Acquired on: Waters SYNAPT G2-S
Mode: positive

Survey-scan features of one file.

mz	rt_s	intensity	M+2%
231.135	692	1.8e2	-
123.092	695	1.2e3	-
259.115	695	3.6e2	-
113.072	695	3.0e2	-
675.518	695	3.0e2	-
284.330	695	2.7e2	-
178.124	695	2.4e2	-
801.687	695	2.2e2	-
591.491	699	4.7e2	-
133.076	699	2.9e2	-
152.082	699	2.3e2	-
178.099	699	2.0e2	-
175.086	699	2.0e2	-
820.705	699	1.5e2	-
147.092	703	3.5e2	-
824.727	703	3.1e2	-
831.700	703	3.0e2	-
359.205	703	2.7e2	-
794.725	703	2.2e2	-
308.205	703	2.1e2	-
299.184	703	2.1e2	-
177.139	703	2.0e2	-
469.327	707	5.9e2	-
184.113	707	4.0e2	-
355.069	707	3.9e2	-
214.254	707	3.4e2	-
787.675	707	2.2e2	-
221.163	707	2.2e2	-
302.164	707	2.0e2	-
180.080	707	1.9e2	-
164.082	707	1.7e2	-
367.152	711	6.0e2	-
839.668	711	5.7e2	-
785.662	711	5.1e2	-
333.100	711	4.9e2	-
191.129	711	3.9e2	-
549.485	711	2.8e2	-
366.141	715	5.8e2	-
285.203	715	4.4e2	-
151.123	715	4.2e2	-
787.656	715	2.8e2	-
758.220	720	1.1e3	78
273.094	720	5.5e2	-
599.497	720	4.8e2	-
425.131	720	4.1e2	-
176.119	720	4.1e2	-
825.672	720	4.0e2	-
335.219	720	3.4e2	-
619.528	720	3.3e2	-
827.706	720	3.1e2	-
373.121	720	3.0e2	-
813.684	720	3.0e2	-
833.243	720	2.8e2	-
152.108	720	2.7e2	-
207.111	720	2.7e2	-
718.599	720	2.5e2	-
100.076	720	2.3e2	-
252.124	720	1.9e2	-
351.214	720	1.7e2	-
740.677	723	5.4e2	-
373.218	723	5.0e2	-
799.676	723	4.7e2	-
801.640	723	4.3e2	-
757.629	723	4.3e2	-
165.102	723	4.0e2	-
114.092	723	4.0e2	-
739.662	723	3.9e2	-
842.715	723	3.7e2	-
194.128	723	3.1e2	-
368.424	723	2.6e2	-
826.689	723	2.5e2	-
326.378	723	2.3e2	-
774.650	723	1.7e2	-
816.674	726	6.2e2	-
350.253	726	5.1e2	-
738.658	726	4.1e2	-
842.681	726	3.8e2	-
136.087	726	3.7e2	-
221.115	726	3.1e2	-
139.123	726	3.1e2	-
752.671	726	2.9e2	-
832.237	726	2.7e2	-
168.113	726	2.3e2	-
122.071	726	2.2e2	-
827.645	726	1.9e2	-
243.119	731	7.1e2	-
764.673	731	3.9e2	-
718.607	731	2.5e2	-
837.734	731	2.2e2	-
687.627	731	1.8e2	-
597.484	731	1.8e2	-
845.715	735	1.0e3	-
111.092	735	6.2e2	-
108.081	735	4.8e2	-
813.617	735	4.3e2	-
304.300	735	3.2e2	-
848.736	735	2.9e2	-
164.107	735	2.6e2	-
231.147	735	2.4e2	-
191.116	735	2.3e2	-
